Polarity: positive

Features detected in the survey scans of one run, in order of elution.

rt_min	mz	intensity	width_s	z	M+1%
17.17	598.523	3.8e1	5	-	-
17.17	527.536	3.6e1	8	-	-
17.17	436.384	1.9e1	5	-	-
17.18	611.631	4.9e1	15	-	-
17.18	129.988	4.3e1	26	-	-
17.18	666.814	3.5e1	9	-	-
17.18	906.839	2.7e1	6	-	-
17.18	429.316	2.4e1	3	-	-
17.18	555.441	2.3e1	7	-	-
17.18	691.682	4.9e1	5	-	-
17.18	438.402	2.5e1	10	-	-
17.18	147.928	1.4e1	4	-	-
17.19	656.603	6.8e1	19	-	-
17.19	731.488	4.5e1	3	-	-
17.19	721.573	4.1e1	4	-	-
17.19	715.681	3.0e1	6	-	-
17.19	723.553	2.7e1	6	-	-
17.19	721.703	2.7e1	3	-	-
17.19	530.844	2.4e1	4	-	-
17.20	508.480	5.7e1	2	-	-
17.20	643.602	4.7e1	5	-	-
17.21	747.522	6.9e1	6	1	59
17.21	668.635	6.6e1	4	-	-
17.21	645.604	6.6e1	17	-	-
17.21	702.866	6.6e1	14	-	-
17.21	684.634	5.8e1	6	-	-
17.21	777.527	5.6e1	7	-	-
17.21	1083.767	4.1e1	5	-	-
17.21	667.576	4.0e1	3	-	-
17.21	707.717	3.5e1	5	-	-
17.21	754.425	3.4e1	6	-	-
17.21	736.760	2.9e1	3	-	-
17.22	661.638	6.9e1	15	-	-
17.22	565.552	6.4e1	3	-	-
17.22	532.474	5.5e1	4	-	-
17.22	1084.773	4.8e1	5	-	-
17.22	523.501	4.7e1	4	-	-
17.22	1348.876	4.2e1	5	-	-
17.22	469.934	4.2e1	6	-	-
17.22	516.456	3.0e1	4	-	-
17.23	406.334	4.6e1	12	-	-
17.23	507.470	3.2e1	10	-	-
17.23	750.755	2.6e1	6	-	-
17.23	525.519	5.1e1	3	-	-
17.23	671.628	4.1e1	5	-	-
17.23	504.445	3.5e1	5	-	-
17.23	545.478	3.3e1	7	-	-
17.23	513.513	2.7e1	4	-	-
17.23	427.296	2.4e1	6	-	-
17.23	743.734	1.8e1	5	-	-
17.23	136.023	1.7e1	9	-	-
17.24	706.706	6.3e1	4	-	-
17.24	597.599	5.8e1	4	-	-
17.24	498.492	5.6e1	3	-	-
17.24	569.570	5.4e1	9	-	-
17.24	657.600	5.0e1	16	-	-
17.24	694.717	4.9e1	6	-	-
17.24	575.400	3.6e1	5	-	-
17.24	745.754	2.6e1	6	-	-
17.24	147.934	2.5e1	10	-	-
17.24	102.086	2.1e1	4	-	-
17.25	682.650	6.6e1	4	-	-
17.25	577.536	6.5e1	3	-	-
17.25	355.282	5.9e1	4	-	-
17.25	518.466	5.5e1	16	-	-
17.25	585.606	2.3e1	4	-	-
17.25	424.376	2.2e1	5	-	-
17.25	462.840	1.8e1	4	-	-
17.25	440.428	1.6e1	8	-	-
17.26	583.597	5.4e1	15	-	-
17.26	712.679	4.6e1	3	-	-
17.26	506.459	4.6e1	5	-	-
17.26	571.480	3.9e1	4	-	-
17.26	326.878	3.5e1	17	-	-
17.26	726.685	3.4e1	5	-	-
17.26	530.831	3.3e1	8	-	-
17.26	519.462	3.1e1	8	-	-
17.26	490.436	2.7e1	4	-	-
17.26	486.501	2.4e1	3	-	-
17.26	197.975	1.7e1	10	-	-
17.26	419.318	1.4e1	7	-	-
17.27	558.493	5.3e1	11	-	-
17.27	545.467	3.9e1	5	-	-
17.27	741.865	2.9e1	4	-	-
17.28	498.903	6.9e1	6	-	-
17.28	539.525	5.9e1	2	-	-
17.28	547.495	5.1e1	19	-	-
17.28	665.677	4.9e1	8	-	-
17.28	528.556	3.8e1	6	-	-
17.28	393.297	2.9e1	9	-	-
17.28	600.537	6.8e1	6	-	-
17.28	587.528	6.3e1	10	-	-
17.28	601.536	5.6e1	24	-	-
17.28	498.497	5.4e1	19	-	-
17.28	718.713	4.9e1	4	-	-
17.28	484.483	4.7e1	7	-	-
17.28	492.457	4.5e1	7	-	-
17.28	728.688	4.1e1	10	-	-
17.28	598.525	3.7e1	4	-	-
17.28	385.291	2.4e1	4	-	-
17.28	841.776	2.1e1	5	-	-
17.28	407.338	2.1e1	3	-	-
17.28	469.459	1.6e1	3	-	-
17.29	546.490	6.8e1	3	-	-
17.29	700.664	6.4e1	14	-	-
17.29	675.650	5.4e1	8	-	-
17.29	441.308	3.6e1	5	-	-
17.29	640.662	3.4e1	5	-	-
17.29	685.638	3.4e1	4	-	-
17.29	684.201	3.3e1	4	-	-
17.29	756.724	3.3e1	3	-	-
17.29	938.763	2.9e1	10	-	-
17.29	313.237	2.1e1	4	-	-
17.29	445.342	1.9e1	4	-	-
17.30	656.610	6.7e1	6	-	-
17.30	520.484	6.7e1	25	-	-
17.30	770.843	6.5e1	11	-	-
17.30	413.269	5.8e1	10	-	-
17.30	525.514	5.4e1	4	-	-
17.30	544.476	4.2e1	5	-	-
17.30	717.716	2.6e1	5	-	-
17.30	149.934	2.0e1	6	-	-
17.30	1142.719	1.8e1	4	-	-
17.30	456.448	1.6e1	5	-	-
17.30	170.090	1.6e1	4	-	-
17.31	535.497	5.7e1	23	-	-
17.31	639.661	4.6e1	8	-	-
17.31	521.475	3.8e1	6	-	-
17.31	495.464	3.3e1	11	-	-
17.31	809.858	2.6e1	8	-	-
17.31	569.457	2.5e1	6	-	-
17.31	745.722	2.4e1	6	-	-
17.31	182.189	2.0e1	4	-	-
17.31	532.364	2.0e1	5	-	-
17.32	647.626	6.8e1	10	-	-
17.32	555.560	5.2e1	12	-	-
17.32	146.982	4.8e1	18	-	-
17.32	671.614	4.7e1	7	-	-
17.32	713.654	2.7e1	6	-	-
17.33	539.537	6.4e1	5	-	-
17.33	570.590	6.2e1	8	-	-
17.33	663.655	5.9e1	5	-	-
17.33	523.492	4.6e1	4	-	-
17.33	906.818	3.6e1	2	-	-
17.33	505.452	3.2e1	4	-	-
17.33	478.438	2.6e1	10	-	-
17.34	686.433	6.5e1	7	-	-
17.34	677.659	6.4e1	10	-	-
17.34	549.516	6.1e1	7	-	-
17.34	401.931	3.8e1	6	-	-
17.34	129.990	3.7e1	13	-	-
17.34	974.817	2.6e1	7	-	-
17.34	385.297	2.4e1	4	-	-
17.34	136.019	1.8e1	9	-	-
17.34	706.705	6.4e1	3	-	-
17.34	601.530	6.0e1	5	-	-
17.34	721.586	5.6e1	7	-	-
17.34	532.485	5.5e1	8	-	-
17.34	556.569	4.4e1	2	-	-
17.34	500.511	3.2e1	6	-	-
17.34	489.391	2.7e1	5	-	-
17.34	438.394	2.5e1	5	-	-
17.35	561.511	6.2e1	18	-	-
17.35	511.494	3.9e1	6	-	-
17.35	746.726	3.7e1	4	-	-
17.35	357.261	2.4e1	8	-	-
17.35	571.608	2.1e1	4	-	-
17.36	656.599	7.2e1	2	-	-
17.36	546.500	6.6e1	8	-	-
17.36	569.579	6.1e1	9	-	-
17.36	716.703	5.1e1	8	-	-
17.36	573.504	4.6e1	6	-	-
17.36	802.782	4.6e1	21	-	-
17.36	527.531	4.5e1	6	-	-
17.36	514.537	3.0e1	4	-	-
17.36	543.460	2.8e1	5	-	-
17.36	182.192	1.5e1	4	-	-
17.37	583.591	6.1e1	7	-	-
17.37	667.572	3.2e1	4	-	-
17.37	557.471	2.8e1	9	-	-
17.37	772.777	2.6e1	5	-	-
17.37	481.445	2.1e1	5	-	-
17.38	643.587	6.2e1	18	-	-
17.38	734.778	5.1e1	5	-	-
17.38	482.468	4.9e1	18	-	-
17.38	509.477	4.1e1	10	-	-
17.38	741.864	3.2e1	7	-	-
17.38	502.418	2.4e1	8	-	-
17.38	462.399	1.8e1	4	-	-
17.39	702.680	7.0e1	3	-	-
17.39	684.646	5.9e1	9	-	-
17.39	682.633	5.5e1	5	-	-
17.39	718.716	4.7e1	3	-	-
17.39	698.634	4.4e1	5	-	-
17.39	406.327	4.4e1	6	-	-
17.39	756.708	2.5e1	3	-	-
17.39	508.476	6.8e1	4	-	-
17.39	764.539	5.0e1	9	-	-
17.39	732.728	3.6e1	4	-	-
17.39	741.877	3.2e1	9	-	-
17.39	784.753	2.4e1	5	-	-
17.39	341.258	2.1e1	8	-	-
17.39	743.721	1.8e1	3	-	-
17.39	431.922	1.8e1	4	-	-
17.40	628.574	6.9e1	3	-	-
17.40	506.472	4.7e1	4	-	-
17.40	707.692	4.3e1	5	-	-
17.40	709.493	2.5e1	3	-	-
17.40	745.733	2.0e1	5	-	-
17.40	102.090	1.6e1	5	-	-
17.41	600.546	7.1e1	4	-	-
17.41	532.472	5.7e1	3	-	-
17.41	673.638	5.5e1	7	-	-
17.41	663.655	5.3e1	4	-	-
17.41	556.576	4.6e1	7	1	49
17.41	694.485	4.5e1	3	-	-
17.41	673.883	3.4e1	13	-	-
17.41	537.907	3.4e1	4	-	-
17.41	938.764	2.5e1	5	-	-
17.41	516.450	2.1e1	7	-	-
17.41	408.362	1.6e1	4	-	-
17.42	715.677	3.8e1	8	-	-
17.42	470.468	2.8e1	5	-	-
17.42	877.830	2.3e1	6	-	-
17.42	782.734	2.1e1	4	-	-
17.42	147.932	1.7e1	9	-	-
17.43	575.526	7.0e1	14	-	-
17.43	496.476	6.4e1	8	-	-
17.43	487.360	5.6e1	5	-	-
17.43	702.856	5.6e1	4	-	-
17.43	587.522	5.6e1	7	-	-
17.43	669.610	4.4e1	10	-	-
17.43	186.150	2.2e1	4	-	-
17.43	450.403	2.0e1	5	-	-
17.44	528.541	4.9e1	12	-	-
17.44	691.689	4.8e1	9	-	-
17.44	484.487	4.6e1	14	-	-
17.44	558.507	4.4e1	5	-	-
17.44	492.447	3.6e1	4	-	-
17.44	1006.779	1.7e1	5	-	-
17.45	615.558	7.1e1	10	-	-
17.45	546.494	6.6e1	12	-	-
17.45	689.677	5.4e1	10	-	-
17.45	527.516	4.4e1	5	-	-
17.45	666.812	3.2e1	4	-	-
17.45	744.737	2.8e1	4	-	-
17.45	483.471	2.3e1	4	-	-
17.45	730.701	5.4e1	4	-	-
17.45	706.717	5.0e1	3	-	-
17.46	520.486	6.7e1	3	-	-
17.46	129.986	5.0e1	8	-	-
17.46	530.475	3.8e1	7	-	-
17.46	501.388	2.4e1	6	-	-
17.46	479.426	2.0e1	2	-	-
17.46	472.473	1.7e1	5	-	-
17.47	512.512	6.1e1	10	-	-
17.47	720.719	5.3e1	10	-	-
17.47	699.626	3.9e1	5	-	-
17.47	507.462	3.5e1	6	-	-
17.47	454.430	2.0e1	6	-	-
17.48	659.620	6.4e1	32	-	-
17.48	572.511	5.7e1	9	-	-
17.48	685.634	4.6e1	4	-	-
17.48	465.414	1.7e1	6	-	-
17.48	808.780	1.5e1	4	-	-
17.48	136.019	1.3e1	4	-	-
17.49	680.691	7.1e1	4	-	-
17.49	677.668	6.2e1	12	-	-
17.49	718.701	5.3e1	4	-	-
17.49	545.467	3.8e1	5	-	-
17.49	722.727	3.5e1	6	-	-
17.49	519.455	3.3e1	6	-	-
17.49	481.452	2.5e1	8	-	-
17.49	945.829	1.7e1	5	-	-
17.50	586.533	6.6e1	12	-	-
17.50	716.689	5.9e1	15	-	-
17.50	573.512	4.9e1	18	-	-
17.50	699.637	4.8e1	4	-	-
17.50	742.726	4.2e1	5	-	-
17.50	493.447	2.9e1	3	-	-
17.50	741.877	2.7e1	3	-	-
17.50	505.446	2.7e1	6	-	-
17.50	752.718	2.4e1	4	-	-
17.50	243.940	1.7e1	4	-	-
17.50	546.502	7.1e1	7	-	-
17.50	520.483	6.2e1	11	-	-
17.50	533.478	3.9e1	7	-	-
17.50	570.599	3.8e1	7	-	-
17.50	669.595	3.2e1	5	-	-
17.50	737.677	1.2e1	4	-	-
17.51	634.874	6.5e1	4	-	-
17.51	586.523	6.5e1	23	-	-
17.51	659.614	5.7e1	5	-	-
17.51	355.276	3.3e1	5	-	-
17.51	721.578	3.1e1	6	-	-
17.51	1042.801	2.5e1	3	-	-
17.52	691.676	5.2e1	4	-	-
17.52	539.527	5.1e1	13	-	-
17.52	729.695	3.8e1	4	-	-
17.52	149.933	1.8e1	8	-	-
17.52	977.754	1.3e1	5	-	-
17.53	589.545	6.9e1	9	-	-
17.53	598.618	5.6e1	7	-	-
17.53	558.501	5.1e1	12	-	-
17.53	480.448	4.7e1	20	-	-
17.53	518.462	4.2e1	6	-	-
17.53	509.483	4.2e1	5	-	-
17.53	146.978	3.7e1	5	-	-
17.53	517.440	3.2e1	4	-	-
17.53	663.460	3.0e1	6	-	-
17.53	721.731	2.9e1	4	-	-
17.53	468.448	2.8e1	9	-	-
17.53	571.597	2.4e1	4	-	-
17.53	619.405	1.7e1	4	-	-
17.54	615.549	5.7e1	9	-	-
17.54	601.532	5.5e1	9	-	-
17.54	612.540	5.2e1	5	-	-
17.54	542.551	5.1e1	5	-	-
17.54	718.705	5.0e1	7	1	64
17.54	671.626	4.8e1	11	-	-
17.54	654.588	4.7e1	5	-	-
17.54	490.427	3.5e1	8	-	-
17.54	513.410	2.9e1	5	-	-
17.55	600.546	6.7e1	7	-	-
17.55	645.600	6.3e1	5	-	-
17.55	523.491	5.0e1	4	-	-
17.55	443.334	4.7e1	4	-	-
17.55	730.698	4.1e1	4	-	-
17.55	504.450	3.6e1	9	-	-
17.55	478.432	3.2e1	6	-	-
17.55	605.902	2.9e1	3	-	-
17.55	464.416	2.7e1	9	-	-
17.55	407.324	1.9e1	7	-	-
17.56	631.583	7.0e1	14	-	-
17.56	563.524	6.6e1	8	-	-
17.56	714.688	6.3e1	17	-	-
17.56	494.465	5.3e1	20	-	-
17.56	525.519	4.9e1	4	-	-
17.56	732.709	3.4e1	6	-	-
17.56	741.856	3.3e1	3	-	-
17.56	635.622	6.9e1	8	-	-
17.56	560.509	6.9e1	11	-	-
17.56	577.536	6.9e1	8	-	-
17.56	675.654	6.4e1	11	-	-
17.56	666.649	6.3e1	4	-	-
17.56	611.626	5.1e1	4	-	-
17.56	627.547	4.2e1	8	-	-
17.56	514.530	3.5e1	6	-	-
17.56	422.345	2.5e1	11	-	-
17.56	493.441	2.2e1	4	-	-
17.56	485.485	1.6e1	5	-	-
17.57	421.326	5.3e1	8	-	-
17.57	129.989	3.7e1	14	-	-
17.57	712.669	3.7e1	16	-	-
17.58	617.576	7.0e1	6	-	-
17.58	653.668	4.2e1	3	-	-
17.58	611.514	3.0e1	4	-	-
17.58	357.252	2.2e1	4	-	-
17.59	974.795	3.7e1	5	-	-
17.59	938.763	3.4e1	3	-	-
17.59	530.835	3.3e1	11	-	-
17.60	102.129	6.0e1	4	-	-
17.60	802.792	5.1e1	3	-	-
17.60	587.510	4.4e1	5	-	-
17.60	186.147	2.9e1	12	-	-
17.60	528.538	2.7e1	3	-	-
17.60	653.548	2.3e1	4	-	-
17.60	447.903	2.2e1	7	-	-
17.60	462.846	2.0e1	7	-	-
17.61	681.662	4.3e1	6	-	-
17.61	100.110	4.2e1	3	-	-
17.61	741.874	3.7e1	4	-	-
17.61	686.427	3.5e1	7	-	-
17.61	645.593	6.3e1	4	-	-
17.61	684.626	5.3e1	5	-	-
17.61	629.567	4.9e1	3	-	-
17.61	537.519	4.4e1	4	-	-
17.61	711.647	2.5e1	4	-	-
17.61	792.767	1.5e1	4	-	-
17.62	605.896	5.1e1	7	-	-
17.62	736.642	1.8e1	4	-	-
17.63	692.694	6.8e1	7	-	-
17.63	877.853	4.3e1	6	-	-
17.63	476.417	1.9e1	5	-	-
17.63	357.260	1.7e1	5	-	-
17.63	529.428	1.6e1	4	-	-
17.64	469.929	5.4e1	4	-	-
17.64	938.750	4.7e1	4	-	-
17.64	401.940	4.4e1	21	-	-
17.64	487.366	3.4e1	4	-	-
17.64	326.875	2.7e1	16	-	-
17.64	446.885	2.0e1	6	-	-
17.64	796.749	1.6e1	5	-	-
17.64	1059.764	1.4e1	4	-	-
17.65	617.567	6.4e1	5	-	-
17.65	704.684	6.3e1	7	-	-
17.65	870.774	5.0e1	4	1	45
17.65	712.670	3.8e1	3	-	-
17.65	1278.699	3.2e1	4	-	-
17.65	294.939	3.1e1	5	-	-
